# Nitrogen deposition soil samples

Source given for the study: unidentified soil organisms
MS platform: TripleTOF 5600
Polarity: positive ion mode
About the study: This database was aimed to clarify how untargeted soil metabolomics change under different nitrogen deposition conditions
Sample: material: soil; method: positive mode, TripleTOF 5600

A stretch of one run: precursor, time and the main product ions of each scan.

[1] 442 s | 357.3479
# LARGE (over 25%)
60.0826,357.3512
# MEDIUM (5 to 25%)
55.0563,79.0534,133.1012,269.0136,280.2637,298.2688
# SMALL (up to 5%)
93.0680,121.0965

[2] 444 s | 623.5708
# LARGE (over 25%)
263.2326,280.2614,281.2510,291.2682,298.2663,298.2803,308.2939
# MEDIUM (5 to 25%)
149.1308,245.2292,273.2520

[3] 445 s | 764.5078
# LARGE (over 25%)
308.2940,383.1507,439.2142
# MEDIUM (5 to 25%)
151.0769,233.0851,273.2567,291.2612,291.2738,326.3246
# SMALL (up to 5%)
219.0555

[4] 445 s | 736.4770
# LARGE (over 25%)
263.2396,280.2624,298.2735,383.1458,439.2005
# MEDIUM (5 to 25%)
151.0713,233.0839,245.2218,439.2226,680.2303

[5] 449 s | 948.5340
# LARGE (over 25%)
80.0509,869.4811,948.5372
# MEDIUM (5 to 25%)
415.3275,869.4216,869.5372,930.5698
# SMALL (up to 5%)
271.2084,651.4403,764.5557

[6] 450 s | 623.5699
# LARGE (over 25%)
280.2665,298.2731,308.2939
# MEDIUM (5 to 25%)
123.1171,155.1451,245.2279,263.2369,273.2538,291.2593,325.2885

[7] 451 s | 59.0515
# LARGE (over 25%)
43.0200
# MEDIUM (5 to 25%)
42.0139,59.0493
# SMALL (up to 5%)
41.0401,44.0261,53.0042

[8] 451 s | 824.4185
# LARGE (over 25%)
199.0764,321.1145,423.1703,451.1509,483.1736,585.2337,687.3284,705.3239
# MEDIUM (5 to 25%)
289.0827,423.1913

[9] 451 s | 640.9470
# LARGE (over 25%)
86.0971,185.0878,270.1864,298.1763,411.2607,439.3286,510.3181,510.3806,623.3912,623.4118

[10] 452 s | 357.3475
# LARGE (over 25%)
60.0838
# MEDIUM (5 to 25%)
43.0615,80.0575,81.0721,93.0700,263.2321
# SMALL (up to 5%)
80.0492,83.0877,321.2528

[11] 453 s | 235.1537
# LARGE (over 25%)
73.0311
# MEDIUM (5 to 25%)
45.0353,89.0608,101.0617,105.0337
# SMALL (up to 5%)
57.0731

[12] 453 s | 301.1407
# LARGE (over 25%)
95.0894,107.0898,190.9977,283.2759
